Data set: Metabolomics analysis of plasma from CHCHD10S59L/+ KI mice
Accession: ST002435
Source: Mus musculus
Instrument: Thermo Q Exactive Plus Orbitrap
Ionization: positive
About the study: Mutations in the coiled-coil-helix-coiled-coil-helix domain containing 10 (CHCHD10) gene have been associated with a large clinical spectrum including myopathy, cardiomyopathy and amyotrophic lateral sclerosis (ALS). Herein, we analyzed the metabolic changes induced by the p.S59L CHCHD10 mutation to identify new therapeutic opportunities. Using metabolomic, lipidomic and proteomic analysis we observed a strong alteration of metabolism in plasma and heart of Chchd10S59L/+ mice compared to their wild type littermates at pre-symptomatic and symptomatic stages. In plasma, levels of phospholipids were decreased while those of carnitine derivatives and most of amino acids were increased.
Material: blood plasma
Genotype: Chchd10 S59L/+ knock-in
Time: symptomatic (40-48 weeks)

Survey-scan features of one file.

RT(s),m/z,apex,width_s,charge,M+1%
167,344.145,5.8e5,2,-,-
167,330.203,5.2e5,2,-,-
167,259.166,4.0e5,2,-,-
168,223.093,2.6e6,8,1,8
168,516.301,1.1e6,12,1,34
168,244.166,7.0e5,9,-,-
168,533.327,2.5e6,12,1,31
168,627.537,1.5e6,8,1,46
168,226.156,1.2e6,8,-,-
168,498.290,1.2e6,12,1,28
168,462.269,6.7e5,12,-,-
168,261.145,6.6e5,5,-,-
168,427.118,5.1e5,7,1,22
168,237.106,4.9e5,15,-,-
169,226.144,1.1e6,29,-,-
169,480.279,8.3e5,13,-,-
170,268.151,7.9e5,8,-,-
170,225.050,5.2e5,9,-,-
170,205.042,1.4e6,9,-,-
171,223.053,1.4e6,9,1,14
171,273.182,1.3e6,10,-,-
171,163.031,5.7e5,10,-,-
171,72.045,4.4e5,9,-,-
172,358.198,7.1e5,7,1,19
173,341.108,4.5e5,6,-,-
174,340.104,2.7e6,7,-,-
174,258.109,1.0e6,7,1,11
174,191.107,7.0e5,29,-,-
175,289.140,6.9e5,5,1,15
175,412.145,5.2e5,12,-,-
177,275.161,1.8e6,6,1,15
177,217.119,1.7e6,7,1,13
177,112.076,9.0e5,13,-,-
177,436.399,4.9e5,6,-,-
178,74.097,2.0e6,34,-,-
178,435.396,1.9e6,6,-,-
178,209.073,6.2e5,10,-,-
179,284.161,1.0e6,6,-,-
179,603.537,4.2e5,10,-,-
180,88.076,1.9e6,39,-,-
180,127.073,6.2e5,6,-,-
181,180.087,2.1e6,2,1,8
181,364.123,2.0e6,3,1,16
181,222.069,1.3e6,8,-,-
181,380.097,6.4e5,2,-,-
181,327.193,4.8e5,7,-,-
181,224.066,4.7e5,7,-,-
181,173.093,4.2e5,2,-,-
181,324.130,4.0e5,2,-,-
181,153.028,4.3e5,10,-,-
182,177.047,2.0e6,8,1,13
182,197.055,1.5e6,8,-,-
182,151.031,1.5e6,9,-,-
182,130.062,4.6e5,6,-,-
182,179.044,7.6e5,8,-,-
183,389.191,2.0e6,8,1,24
183,388.255,2.2e6,8,1,23
183,83.061,1.7e6,19,-,-
183,415.170,9.9e5,10,-,-
183,194.118,9.3e5,95,-,-
184,202.108,1.7e6,9,-,-
184,238.195,9.3e5,5,-,-
184,150.128,5.4e5,66,-,-
184,210.058,9.0e5,11,-,-
184,228.269,6.6e5,15,-,-
184,168.039,4.6e5,12,-,-
184,115.054,1.0e6,5,-,-
184,138.995,4.5e5,7,-,-
184,242.103,2.0e6,11,-,-
184,189.047,9.1e5,11,-,-
184,142.078,5.2e5,8,-,-
185,132.102,2.1e6,41,-,-
185,238.003,1.3e6,7,1,16
185,84.045,6.9e5,5,-,-
185,197.129,1.8e6,10,-,-
185,166.042,1.3e6,11,-,-
185,156.102,7.9e5,8,-,-
185,196.061,6.2e5,9,-,-
185,409.380,5.3e5,4,-,-
185,116.062,5.1e5,5,-,-
185,575.505,4.3e5,7,-,-
185,172.153,2.1e6,11,-,-
185,181.060,2.1e6,11,-,-
185,211.047,6.6e5,5,-,-
186,86.061,2.0e6,2,-,-
186,61.041,1.8e6,3,-,-
186,141.010,5.7e5,5,-,-
186,163.031,1.2e6,5,-,-
186,165.047,6.7e5,7,-,-
186,180.102,6.4e5,8,-,-
186,213.160,5.6e5,8,-,-
186,239.999,4.1e5,6,-,-
186,136.112,1.2e6,20,-,-
186,180.066,1.0e6,11,-,-
186,137.096,8.7e5,10,-,-
186,279.117,6.3e5,9,-,-
186,332.241,4.0e5,8,-,-
187,331.187,1.3e6,8,1,18
187,165.011,8.1e5,10,-,-
187,128.062,5.4e5,5,-,-
187,165.028,4.7e5,9,-,-
187,119.086,4.7e5,9,-,-
187,134.082,2.6e6,3,-,-
187,222.086,2.3e6,12,-,-
187,126.019,1.7e6,13,-,-
187,152.026,1.3e6,10,-,-
187,274.188,2.7e6,10,1,17
187,364.122,1.7e6,4,-,-
187,180.087,1.5e6,1,-,-
187,335.143,1.1e6,16,-,-
187,312.144,1.0e6,9,-,-
187,97.029,5.0e5,1,-,-
187,361.159,4.1e5,5,-,-
187,118.087,2.8e6,3,-,-
187,221.093,1.1e6,12,-,-
187,297.174,8.7e5,7,-,-
188,312.120,1.1e6,5,-,-
188,353.208,8.7e5,5,-,-
188,304.120,6.1e5,7,-,-
188,129.070,4.5e5,3,-,-
188,321.144,4.4e5,10,-,-
188,150.059,2.6e6,5,-,-
188,163.031,1.3e6,8,-,-
188,128.016,5.9e5,10,-,-
188,128.062,5.3e5,2,-,-
189,61.041,1.8e6,6,-,-
189,214.119,6.6e5,5,-,-
189,320.152,1.6e6,14,-,-
189,306.136,2.2e6,12,-,-
189,237.998,4.0e5,5,-,-
190,303.117,2.4e6,24,-,-
190,242.139,7.8e5,10,-,-
190,124.087,4.8e5,13,-,-
191,347.143,1.3e6,15,1,26
191,238.197,1.2e6,7,-,-
191,307.129,7.3e5,12,-,-
191,115.054,6.2e5,4,-,-
191,95.086,4.7e5,21,-,-
191,240.196,3.9e5,8,-,-
192,106.087,1.9e6,7,-,-
192,238.002,9.4e5,5,1,15
192,429.186,8.6e5,13,-,-
193,118.087,2.6e6,1,-,-
193,61.041,1.7e6,2,-,-
193,277.138,7.9e5,15,-,-
194,74.097,1.8e6,5,-,-
194,180.087,7.9e5,2,-,-
194,144.066,2.5e6,9,1,8
194,364.122,1.3e6,3,-,-
194,151.116,8.0e5,86,-,-
194,285.291,5.8e5,16,-,-
194,263.122,5.3e5,13,-,-
195,238.199,4.4e5,5,-,-
195,106.087,1.8e6,169,1,6
195,61.041,1.7e6,33,-,-
195,144.081,5.0e5,11,-,-
196,224.114,4.7e5,7,-,-
196,230.176,3.9e5,8,-,-
197,359.143,2.4e6,12,1,20
197,227.176,4.6e5,9,1,14
198,312.120,8.5e5,5,1,14
198,120.066,9.9e5,12,-,-
200,266.076,4.4e5,9,1,14
200,174.077,1.6e6,7,1,8
201,309.255,4.5e5,11,1,23
201,384.116,4.0e5,8,-,-
202,162.076,2.7e6,2,1,6
202,364.122,7.1e5,2,1,14
202,60.045,5.9e5,55,-,-
206,432.282,1.4e6,8,1,21
206,414.133,8.8e5,32,-,-
206,242.095,4.8e5,12,1,23
206,180.087,4.6e5,2,-,-
206,364.123,7.5e5,2,1,13
208,228.098,1.4e6,9,1,13
208,325.213,5.8e5,5,-,-
208,265.130,4.9e5,8,-,-
208,391.170,4.3e5,13,-,-
208,105.071,8.6e5,13,-,-
208,195.077,5.4e5,5,-,-
209,400.117,9.3e5,30,-,-
213,200.140,1.8e6,9,1,10
213,140.107,6.4e5,9,-,-
213,138.092,5.8e5,11,1,12
214,157.134,1.2e6,9,1,11
214,282.155,4.2e5,9,-,-
214,364.123,9.4e5,4,1,16
214,339.142,4.0e5,4,1,18
215,325.250,8.5e5,7,-,-
215,253.129,4.1e5,6,1,16
217,334.250,4.4e5,8,-,-
219,418.254,8.8e5,15,-,-
221,330.167,1.6e6,6,1,17
221,180.087,6.3e5,3,-,-
221,173.093,6.3e5,1,-,-
221,319.151,3.9e5,1,-,-
221,253.101,2.7e6,7,-,-
221,160.076,2.2e6,8,-,-
221,88.113,5.5e5,10,-,-
221,243.135,7.2e5,5,-,-
221,375.225,6.4e5,5,1,18
221,112.076,5.1e5,15,-,-
221,213.088,4.2e5,4,-,-
222,387.178,4.5e5,4,1,20
222,242.114,6.4e5,8,-,-
223,355.173,5.3e5,5,-,-
223,114.092,5.3e5,2,-,-
224,201.984,1.3e6,11,1,5
224,114.035,4.0e5,4,-,-
225,377.154,1.1e6,17,-,-
226,115.064,2.2e6,8,-,-
226,273.106,1.7e6,11,-,-
227,86.072,4.6e5,7,-,-
228,162.128,6.7e5,13,-,-
228,155.155,8.4e5,10,-,-
229,114.099,4.6e5,2,-,-
229,61.041,1.4e6,3,-,-
229,114.092,7.0e5,2,-,-
229,152.107,4.1e5,8,-,-
229,114.080,6.9e5,3,-,-
229,448.265,4.7e5,15,1,39
230,560.330,5.1e5,10,-,-
230,61.041,1.3e6,3,-,-
231,83.061,1.3e6,5,-,-
233,305.135,1.5e6,1,1,14
233,112.051,1.1e6,1,-,-
233,173.093,9.0e5,1,-,-
233,477.255,5.7e5,14,1,31
233,365.107,8.5e5,8,1,16
233,96.045,4.2e5,6,-,-
234,364.123,8.6e5,4,-,-
234,180.087,7.8e5,3,-,-
234,74.061,7.5e5,41,-,-
234,285.218,5.7e5,14,-,-
234,70.066,6.7e5,50,-,-
234,199.108,5.8e5,5,1,13
235,262.177,5.1e5,5,-,-
235,112.076,8.2e5,20,-,-
235,175.108,4.7e5,6,-,-
236,353.208,6.1e5,7,1,21
236,214.156,7.1e5,14,1,13
236,476.308,1.3e6,10,-,-
236,232.130,7.6e5,6,1,14
237,154.123,4.6e5,14,1,13
237,112.051,8.5e5,1,-,-
237,100.113,6.7e5,12,-,-
238,102.128,1.9e6,9,-,-
238,339.092,5.3e5,9,1,15
241,114.092,6.1e5,44,-,-
242,203.103,1.8e6,7,1,10
242,239.176,1.6e6,10,1,18
243,184.064,1.1e6,6,-,-
243,402.214,2.0e6,6,1,21
243,434.249,2.0e6,16,-,-
244,435.252,5.1e5,16,-,-
246,158.045,1.0e6,6,1,8
246,160.061,4.5e5,8,-,-
247,305.135,6.9e5,1,-,-
247,175.072,1.3e6,6,-,-
247,258.171,1.6e6,11,1,16
248,112.051,1.2e6,1,-,-
248,173.093,1.1e6,1,-,-
248,305.135,1.0e6,1,-,-
248,180.087,5.5e5,1,-,-
248,319.151,4.0e5,1,-,-
251,219.098,1.3e6,6,1,10
253,300.291,1.9e6,14,-,-
253,83.061,1.6e6,128,-,-
253,257.095,4.1e5,7,-,-
255,129.066,6.2e5,7,-,-
255,147.077,5.6e5,9,-,-
255,305.135,1.5e6,1,-,-
255,84.045,1.5e6,8,1,5
255,171.077,1.3e6,5,1,8
255,173.093,1.0e6,1,-,-
255,180.087,9.0e5,1,-,-
255,319.151,8.6e5,1,-,-
255,234.145,8.2e5,7,1,9
255,335.145,5.8e5,1,-,-
255,323.146,4.6e5,1,-,-
255,221.111,6.2e5,14,-,-
255,323.234,5.4e5,17,-,-
256,151.116,7.8e5,131,-,-
257,227.043,7.1e5,5,-,-
258,321.218,2.8e6,6,1,19
258,243.171,1.0e6,20,-,-
258,112.076,5.2e5,27,-,-
259,72.082,6.4e5,44,-,-
259,338.170,1.7e6,5,1,16
259,432.233,1.5e6,15,1,28
260,197.054,1.7e6,7,1,7
260,130.160,2.2e6,9,-,-
260,158.045,4.6e5,13,-,-
260,229.228,7.0e5,16,1,15
261,175.072,1.3e6,12,1,7
261,361.246,4.0e5,7,1,17
265,383.255,8.2e5,10,-,-
267,348.266,4.0e5,9,-,-
269,420.233,8.0e5,15,-,-
270,604.356,4.8e5,11,-,-
271,243.073,5.4e5,7,-,-
273,305.135,4.0e5,2,-,-
274,342.141,2.8e6,2,1,13
274,60.057,6.4e5,3,-,-
274,273.262,4.7e5,12,1,12
275,272.259,2.8e6,12,-,-
275,520.334,9.7e5,10,1,28
275,60.057,7.5e5,2,-,-
276,60.057,6.8e5,5,-,-
276,271.202,4.2e5,21,-,-
277,751.099,7.6e5,13,1,36
278,626.083,1.4e6,13,-,-
278,253.033,4.5e5,9,-,-
278,376.052,8.2e5,13,-,-
278,305.135,4.8e5,2,-,-
278,127.026,2.6e6,12,-,-
279,128.027,7.8e5,11,-,-
279,167.049,1.8e6,12,-,-
279,160.108,4.4e5,9,-,-
279,501.067,1.6e6,13,-,-
279,72.082,5.7e5,4,-,-
279,70.066,5.6e5,2,-,-
279,127.019,4.3e5,13,-,-
280,124.087,5.0e5,165,-,-
280,303.072,1.2e6,8,1,13
280,127.022,1.0e6,11,-,-
280,74.072,8.1e5,1,-,-
280,72.082,5.4e5,1,-,-
281,428.376,9.0e5,11,-,-
281,86.061,6.3e5,10,-,-
282,127.039,7.9e5,9,1,8
282,74.061,6.8e5,10,-,-
282,72.082,5.4e5,3,-,-
282,126.008,4.2e5,2,-,-
282,112.076,5.1e5,9,-,-
284,74.072,2.5e6,9,-,-
284,305.135,4.4e5,1,-,-
286,305.135,4.8e5,2,-,-
286,351.139,4.1e5,11,1,23
286,342.141,2.3e6,2,1,14
288,114.092,6.1e5,23,-,-
289,60.045,5.1e5,80,-,-
289,272.136,4.1e5,9,-,-
289,118.123,1.0e6,7,1,9
290,342.140,2.8e6,1,-,-
290,112.087,2.0e6,9,-,-
290,305.135,4.4e5,1,-,-
291,382.061,5.4e5,11,1,7
291,156.102,5.0e5,9,-,-
291,424.343,2.0e6,9,1,29
293,74.061,6.7e5,15,-,-
293,114.056,4.3e5,33,-,-
293,374.209,3.9e5,9,-,-
293,201.087,1.0e6,8,1,12
293,159.077,5.2e5,8,-,-
293,198.088,4.4e5,5,1,12
294,218.114,1.3e6,7,-,-
294,373.205,1.6e6,9,-,-
294,375.202,5.4e5,9,1,27
297,102.092,5.3e5,68,-,-
297,174.149,1.5e6,7,1,11
297,108.012,5.9e5,3,-,-
297,245.114,4.3e5,8,1,14
299,189.088,5.1e5,1,-,-
299,140.082,5.0e5,2,-,-
299,112.076,5.8e5,36,-,-
300,74.061,7.0e5,18,-,-
301,108.012,4.4e5,1,-,-
301,209.096,4.7e5,7,-,-
301,398.328,1.8e6,10,1,27
301,140.082,6.3e5,4,1,10
301,75.101,5.0e5,2,-,-
302,108.012,4.7e5,12,-,-
303,75.101,5.4e5,7,-,-
304,305.135,1.3e6,1,-,-
304,111.056,8.9e5,8,-,-
307,242.176,7.6e5,9,-,-
307,86.061,5.6e5,15,-,-
308,396.312,4.2e5,10,-,-
309,88.076,2.2e6,165,-,-
309,321.128,2.4e6,20,1,16
311,370.297,1.6e6,12,1,26
311,272.136,6.3e5,8,-,-
311,271.202,4.6e5,53,-,-
312,339.229,2.7e6,2,1,19
312,305.135,1.4e6,3,1,15
312,173.093,1.3e6,2,1,6
312,302.197,8.4e5,1,-,-
312,446.249,7.9e5,2,-,-
312,171.077,6.1e5,4,-,-
312,153.066,4.2e5,4,-,-
312,319.151,9.5e5,3,1,12
312,189.088,8.6e5,2,-,-
312,180.087,6.3e5,4,-,-
312,323.146,5.6e5,3,1,11
312,335.146,5.2e5,4,-,-
313,648.383,5.2e5,9,1,37
314,99.092,4.5e5,7,-,-
315,372.312,2.1e6,8,1,22
315,564.361,8.7e5,9,-,-
